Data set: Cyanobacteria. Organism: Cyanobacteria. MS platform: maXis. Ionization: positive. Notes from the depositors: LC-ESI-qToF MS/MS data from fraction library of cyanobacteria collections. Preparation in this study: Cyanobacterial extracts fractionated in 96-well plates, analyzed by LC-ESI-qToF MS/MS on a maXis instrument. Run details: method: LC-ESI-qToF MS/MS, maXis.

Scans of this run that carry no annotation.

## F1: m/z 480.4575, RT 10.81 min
478.3161 [19]
478.2224 [9]
477.7781 [6]
477.3067 [22]
442.3010 [31]
441.2983 [100]
437.3655 [6]
433.2578 [11]
419.3145 [8]
360.9473 [6]
317.3100 [6]
308.1055 [8]
305.1300 [7]
289.0938 [7]
200.1015 [7]
185.0067 [7]
155.0700 [6]
109.0962 [6]

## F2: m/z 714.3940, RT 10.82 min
711.4264 [24]
685.4803 [35]
659.4279 [26]
649.4409 [24]
630.5052 [38]
629.4941 [33]
603.4037 [28]
601.4065 [23]
528.3035 [23]
519.3447 [100]
405.2732 [25]
379.2085 [24]
327.1934 [60]
325.1737 [42]
259.1329 [24]
226.9501 [65]
203.0990 [24]
177.0894 [33]

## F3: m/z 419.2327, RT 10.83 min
417.3441 [29]
417.2664 [46]
416.3074 [20]
371.8324 [20]
337.3147 [21]
335.1122 [20]
275.1651 [33]
272.3367 [24]
227.1433 [20]
226.9575 [21]
216.9209 [24]
175.0573 [20]
171.0628 [22]
151.1456 [20]
149.0207 [100]
127.1471 [55]
127.0125 [21]
96.0852 [21]

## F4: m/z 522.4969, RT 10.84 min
520.5905 [49]
520.3201 [54]
485.3585 [51]
485.2997 [32]
478.3070 [100]
463.4520 [35]
457.3528 [32]
453.3300 [33]
442.3017 [37]
441.3029 [52]
427.8553 [32]
270.3167 [86]
268.2965 [34]
250.8908 [35]
146.1001 [32]
144.0773 [32]
130.1555 [34]
50.9702 [36]

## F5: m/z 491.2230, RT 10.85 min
489.3488 [100]
488.4645 [46]
488.3272 [100]
479.2538 [38]
449.3382 [55]
447.3004 [41]
437.2367 [48]
427.2546 [44]
417.2983 [47]
358.1479 [52]
357.2748 [58]
351.1724 [71]
345.9031 [40]
338.3326 [45]
244.1416 [42]
212.0139 [37]
199.0530 [38]
140.0809 [39]

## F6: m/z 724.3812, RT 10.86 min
722.5023 [33]
721.4954 [48]
720.4877 [29]
706.5022 [18]
705.5050 [33]
691.4841 [7]
685.4337 [7]
647.4619 [8]
522.3608 [35]
521.3582 [100]
477.3270 [8]
467.3153 [8]
467.2806 [8]
453.2526 [14]
305.1710 [7]
282.1216 [24]
271.0773 [6]
251.1592 [14]

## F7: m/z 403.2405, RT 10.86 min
403.2380 [40]
401.2903 [64]
401.1803 [48]
400.2682 [42]
363.2178 [47]
361.2523 [40]
337.1356 [40]
325.1510 [43]
315.1293 [43]
299.1352 [44]
283.2734 [46]
279.2249 [39]
265.9666 [76]
175.0987 [51]
153.0099 [52]
149.0169 [42]
147.0764 [100]
134.0173 [49]

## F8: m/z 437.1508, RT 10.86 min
435.2959 [50]
435.2525 [64]
434.2827 [100]
421.3672 [27]
405.2318 [25]
379.2033 [31]
315.1611 [27]
311.2628 [26]
307.2214 [27]
279.1686 [27]
252.8762 [28]
184.8890 [64]
175.0803 [32]
172.1126 [27]
149.0218 [27]
135.1127 [28]
127.1488 [27]
49.0047 [28]

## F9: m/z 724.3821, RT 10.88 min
722.5026 [58]
721.4944 [93]
720.4890 [100]
706.5094 [22]
705.5067 [44]
689.4609 [17]
688.4651 [18]
685.4395 [13]
647.4665 [15]
603.4406 [13]
523.3600 [18]
522.3609 [41]
521.3580 [89]
453.2684 [15]
296.1313 [11]
283.1231 [12]
175.0696 [11]
163.0667 [11]

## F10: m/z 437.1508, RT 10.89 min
434.2911 [100]
434.2525 [31]
434.1986 [32]
417.2986 [39]
416.2832 [51]
393.2015 [40]
389.2540 [36]
375.2727 [30]
371.1750 [31]
353.1182 [36]
302.1435 [28]
252.8823 [30]
243.0536 [42]
229.9941 [41]
184.8878 [66]
180.0596 [35]
179.1021 [63]
146.0754 [34]

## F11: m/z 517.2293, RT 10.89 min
517.2219 [20]
515.3730 [14]
515.3174 [16]
496.3112 [13]
479.3258 [16]
478.3113 [48]
477.3067 [100]
476.0988 [13]
434.2808 [24]
381.8386 [13]
376.1598 [13]
362.9232 [12]
352.3670 [14]
333.1104 [14]
197.0011 [22]
176.0752 [12]
175.0725 [51]
97.0684 [14]

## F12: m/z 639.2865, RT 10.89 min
637.7474 [60]
637.4568 [100]
637.3862 [81]
636.4566 [66]
620.5638 [63]
619.4391 [56]
598.4977 [57]
567.9053 [67]
438.8923 [60]
356.2472 [57]
352.2101 [60]
283.2666 [67]
203.1010 [56]
201.0898 [77]
189.0878 [60]
173.1661 [69]
159.1120 [59]
129.9938 [59]
